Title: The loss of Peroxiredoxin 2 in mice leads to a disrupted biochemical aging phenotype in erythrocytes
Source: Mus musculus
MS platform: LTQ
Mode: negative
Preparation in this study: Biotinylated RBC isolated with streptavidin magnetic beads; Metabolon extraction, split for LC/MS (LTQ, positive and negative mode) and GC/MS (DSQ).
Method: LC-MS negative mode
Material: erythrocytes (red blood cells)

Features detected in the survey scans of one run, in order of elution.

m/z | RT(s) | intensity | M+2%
612.7 | 277 | 1.2e3 | -
424.0 | 277 | 1.0e3 | -
473.9 | 278 | 1.6e3 | -
671.3 | 278 | 1.2e3 | -
632.1 | 278 | 3.2e3 | -
418.0 | 278 | 3.1e3 | -
452.2 | 278 | 3.1e3 | -
329.3 | 278 | 2.9e3 | -
859.8 | 278 | 1.8e3 | -
315.8 | 278 | 1.5e3 | -
435.9 | 278 | 1.2e3 | -
246.2 | 279 | 1.9e3 | -
452.4 | 279 | 1.8e3 | -
367.6 | 279 | 1.7e3 | -
327.6 | 279 | 1.4e3 | -
534.5 | 279 | 1.3e3 | -
429.2 | 279 | 1.3e3 | -
557.3 | 279 | 1.2e3 | -
329.7 | 279 | 2.5e3 | -
858.8 | 279 | 1.8e3 | -
478.2 | 279 | 1.7e3 | -
373.4 | 279 | 1.5e3 | -
240.2 | 279 | 1.5e3 | -
286.3 | 279 | 1.2e3 | -
588.7 | 279 | 1.2e3 | -
400.1 | 279 | 1.1e3 | -
488.3 | 279 | 1.1e3 | -
247.1 | 279 | 1.1e3 | -
493.6 | 279 | 1.1e3 | -
522.8 | 279 | 1.1e3 | -
503.7 | 279 | 1.0e3 | -
376.9 | 280 | 6.0e3 | 24
586.7 | 280 | 2.8e3 | -
314.9 | 280 | 2.6e3 | -
398.9 | 280 | 2.2e3 | -
460.5 | 280 | 2.1e3 | -
524.5 | 280 | 1.9e3 | -
372.5 | 280 | 1.5e3 | -
543.8 | 280 | 1.5e3 | -
449.9 | 280 | 1.3e3 | -
606.3 | 280 | 1.2e3 | -
582.5 | 280 | 1.2e3 | -
564.8 | 280 | 1.2e3 | -
374.8 | 280 | 1.1e3 | -
358.6 | 280 | 1.1e3 | -
483.9 | 280 | 1.1e3 | -
342.5 | 280 | 1.0e3 | -
735.9 | 280 | 9.8e2 | -
323.5 | 280 | 9.8e2 | -
567.3 | 280 | 1.6e3 | -
435.3 | 280 | 1.3e3 | -
626.3 | 280 | 1.3e3 | -
405.2 | 280 | 1.3e3 | -
472.2 | 280 | 1.2e3 | -
415.4 | 280 | 1.1e3 | -
395.6 | 280 | 1.1e3 | -
444.7 | 280 | 1.0e3 | -
391.2 | 280 | 9.9e2 | -
266.4 | 281 | 6.6e3 | -
265.3 | 281 | 3.9e3 | -
519.0 | 281 | 1.3e3 | -
672.4 | 281 | 1.3e3 | -
432.8 | 281 | 1.2e3 | -
338.4 | 281 | 1.0e3 | -
250.2 | 281 | 2.3e3 | -
492.8 | 281 | 1.7e3 | -
668.1 | 281 | 1.5e3 | -
431.4 | 281 | 1.3e3 | -
419.7 | 281 | 1.3e3 | -
505.1 | 281 | 1.3e3 | -
326.0 | 281 | 1.2e3 | -
384.7 | 281 | 1.2e3 | -
744.1 | 281 | 1.2e3 | -
447.5 | 281 | 1.1e3 | -
375.8 | 281 | 1.1e3 | -
481.6 | 281 | 1.0e3 | -
355.1 | 281 | 1.0e3 | -
417.7 | 281 | 2.1e3 | -
290.0 | 281 | 1.8e3 | -
304.2 | 281 | 1.6e3 | -
501.6 | 281 | 1.3e3 | -
544.2 | 281 | 1.0e3 | -
632.3 | 281 | 1.0e3 | -
288.9 | 282 | 4.6e3 | -
309.1 | 282 | 3.2e3 | -
345.3 | 282 | 2.6e3 | -
273.1 | 282 | 1.8e3 | -
450.3 | 282 | 1.4e3 | -
344.1 | 282 | 1.2e3 | -
620.7 | 282 | 1.1e3 | -
590.4 | 282 | 1.1e3 | -
555.7 | 282 | 1.1e3 | -
644.4 | 282 | 1.1e3 | -
472.8 | 282 | 1.0e3 | -
536.3 | 282 | 1.0e3 | -
423.0 | 282 | 1.0e3 | -
315.3 | 282 | 2.7e3 | -
327.1 | 282 | 2.3e3 | -
376.3 | 282 | 2.1e3 | -
542.3 | 282 | 1.7e3 | -
